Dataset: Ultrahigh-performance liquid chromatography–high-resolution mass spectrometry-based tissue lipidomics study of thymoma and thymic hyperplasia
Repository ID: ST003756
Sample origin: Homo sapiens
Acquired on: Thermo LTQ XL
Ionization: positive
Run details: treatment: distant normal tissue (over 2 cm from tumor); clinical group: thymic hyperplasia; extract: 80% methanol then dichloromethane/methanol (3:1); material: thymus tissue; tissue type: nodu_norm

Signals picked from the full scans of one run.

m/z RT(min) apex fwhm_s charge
300.201 16.46 2.9e3 52 -
712.679 16.46 2.9e3 13 -
305.078 16.46 2.8e3 57 -
167.154 16.46 2.7e3 40 -
712.644 16.46 2.5e3 9 -
913.789 16.46 2.3e3 8 -
754.690 16.47 4.4e4 13 1
870.713 16.47 1.2e4 9 1
870.701 16.47 7.0e3 7 1
924.735 16.47 5.4e3 6 -
307.054 16.47 5.2e3 13 -
706.704 16.47 3.5e3 13 1
194.117 16.47 2.4e3 41 -
892.685 16.49 6.8e3 10 -
360.361 16.49 5.3e3 96 -
457.435 16.49 3.0e3 16 -
198.665 16.49 2.5e3 18 -
973.801 16.49 2.3e3 8 -
196.763 16.50 1.4e4 17 -
804.778 16.50 1.0e4 5 1
218.138 16.50 6.8e3 60 -
922.811 16.50 5.2e3 6 -
849.835 16.50 5.2e3 6 -
728.656 16.50 4.0e3 10 -
182.165 16.50 3.4e3 9 -
174.127 16.50 2.9e3 9 -
660.637 16.50 2.4e3 11 -
784.728 16.52 4.0e3 14 -
112.050 16.52 3.3e3 10 -
738.693 16.52 3.3e3 14 -
837.760 16.52 3.3e3 5 -
802.761 16.52 3.2e3 11 -
117.101 16.52 3.1e3 12 -
228.195 16.52 2.6e3 10 -
326.268 16.52 2.3e3 20 -
765.677 16.52 2.2e3 6 -
250.971 16.54 4.2e3 41 -
778.695 16.54 3.5e3 10 -
314.268 16.54 2.2e3 8 -
912.799 16.55 4.3e4 7 1
862.788 16.55 4.2e3 13 -
863.709 16.55 3.9e3 6 -
953.753 16.55 3.8e3 6 -
389.396 16.55 3.1e3 7 -
965.888 16.55 2.7e3 5 -
370.294 16.55 2.6e3 7 -
105.424 16.57 6.9e3 4 -
811.676 16.57 6.0e3 9 1
572.486 16.57 2.6e3 11 -
102.533 16.59 4.1e4 6 -
102.645 16.59 2.3e4 6 -
105.648 16.59 2.2e4 4 -
105.759 16.59 1.0e4 4 -
927.736 16.59 8.1e3 11 1
121.120 16.59 7.1e3 5 -
943.710 16.59 5.3e3 5 -
852.800 16.59 4.3e3 5 -
752.747 16.59 4.2e3 8 -
112.075 16.59 3.9e3 6 -
785.659 16.59 3.3e3 11 -
146.173 16.59 3.2e3 8 -
837.692 16.59 2.8e3 5 -
910.782 16.61 7.3e3 10 -
171.185 16.61 6.0e3 65 -
338.340 16.61 3.3e3 11 -
331.339 16.61 2.4e3 8 -
1142.364 16.62 2.0e4 6 1
1171.398 16.62 7.2e3 4 -
799.677 16.62 5.5e3 6 -
1170.395 16.62 5.3e3 4 -
173.201 16.62 4.2e3 6 -
121.125 16.62 3.7e3 6 -
825.693 16.64 1.2e4 12 1
772.271 16.64 2.4e3 6 -
851.708 16.66 2.2e4 9 1
128.070 16.66 3.5e3 14 -
211.691 16.67 7.0e3 6 -
868.686 16.67 5.9e3 4 -
823.742 16.69 2.3e4 6 -
198.656 16.69 1.5e4 5 -
873.668 16.69 1.5e4 6 -
950.792 16.69 1.0e4 4 -
1144.376 16.69 9.2e3 5 -
940.811 16.69 8.6e3 6 -
904.739 16.70 3.3e4 9 1
224.699 16.70 2.7e4 7 2
872.523 16.70 1.0e4 5 -
856.739 16.70 9.4e3 5 -
916.792 16.70 9.4e3 8 -
198.662 16.70 9.0e3 8 -
982.878 16.70 8.2e3 9 1
487.038 16.70 8.0e3 10 -
190.791 16.70 7.2e3 8 -
194.060 16.70 6.8e3 13 -
196.764 16.72 4.2e4 7 -
218.195 16.72 3.2e4 6 2
919.711 16.72 3.0e4 8 1
875.805 16.72 2.9e4 7 -
273.493 16.72 2.7e4 8 -
198.658 16.72 2.2e4 6 -
